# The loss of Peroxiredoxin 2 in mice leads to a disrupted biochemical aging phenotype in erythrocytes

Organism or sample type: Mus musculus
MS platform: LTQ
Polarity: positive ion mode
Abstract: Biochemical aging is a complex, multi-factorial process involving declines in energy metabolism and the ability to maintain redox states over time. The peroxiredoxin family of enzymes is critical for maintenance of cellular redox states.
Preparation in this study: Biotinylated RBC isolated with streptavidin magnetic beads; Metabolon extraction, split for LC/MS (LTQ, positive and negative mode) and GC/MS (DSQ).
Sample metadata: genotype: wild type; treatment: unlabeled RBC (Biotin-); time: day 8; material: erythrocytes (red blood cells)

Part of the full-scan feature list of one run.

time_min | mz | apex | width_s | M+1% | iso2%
2.74 | 299.2 | 3.4e4 | 5 | - | -
2.74 | 285.1 | 3.4e4 | 3 | - | -
2.74 | 651.0 | 3.0e4 | 3 | - | -
2.74 | 366.8 | 2.7e4 | 2 | - | -
2.74 | 273.1 | 2.7e4 | 2 | - | -
2.74 | 305.9 | 2.6e4 | 2 | - | -
2.74 | 113.1 | 2.4e4 | 2 | - | -
2.74 | 348.2 | 2.4e4 | 2 | - | -
2.74 | 352.1 | 2.3e4 | 1 | - | -
2.74 | 271.4 | 2.3e4 | 2 | - | -
2.74 | 369.9 | 2.0e4 | 3 | - | -
2.74 | 635.9 | 1.7e4 | 3 | - | -
2.74 | 241.2 | 1.7e4 | 6 | - | -
2.74 | 610.1 | 1.7e4 | 3 | - | -
2.74 | 310.0 | 1.6e4 | 4 | - | -
2.74 | 618.8 | 1.3e4 | 2 | - | -
2.74 | 487.1 | 1.3e4 | 3 | - | -
2.74 | 112.2 | 1.2e4 | 2 | - | -
2.74 | 353.0 | 1.1e4 | 4 | - | -
2.74 | 319.1 | 1.0e4 | 2 | - | -
2.74 | 319.9 | 9.8e3 | 2 | - | -
2.75 | 595.9 | 7.9e4 | 2 | 16 | 10
2.75 | 343.3 | 3.0e4 | 3 | - | -
2.75 | 661.9 | 2.7e4 | 2 | - | -
2.75 | 259.2 | 2.6e4 | 3 | - | -
2.75 | 351.0 | 2.4e4 | 3 | - | -
2.75 | 425.3 | 2.3e4 | 3 | - | -
2.75 | 261.8 | 2.2e4 | 2 | - | -
2.75 | 370.9 | 2.1e4 | 2 | - | -
2.75 | 850.8 | 2.0e4 | 2 | - | -
2.75 | 591.9 | 2.0e4 | 4 | - | -
2.75 | 380.9 | 1.8e4 | 3 | - | -
2.75 | 477.6 | 1.8e4 | 3 | - | -
2.75 | 449.7 | 1.5e4 | 4 | - | -
2.75 | 333.1 | 1.4e4 | 3 | - | -
2.75 | 288.0 | 1.4e4 | 3 | - | -
2.75 | 330.9 | 2.9e4 | 3 | - | -
2.75 | 445.8 | 2.4e4 | 3 | 24 | -
2.75 | 308.1 | 2.2e4 | 2 | - | -
2.75 | 590.3 | 2.0e4 | 2 | - | -
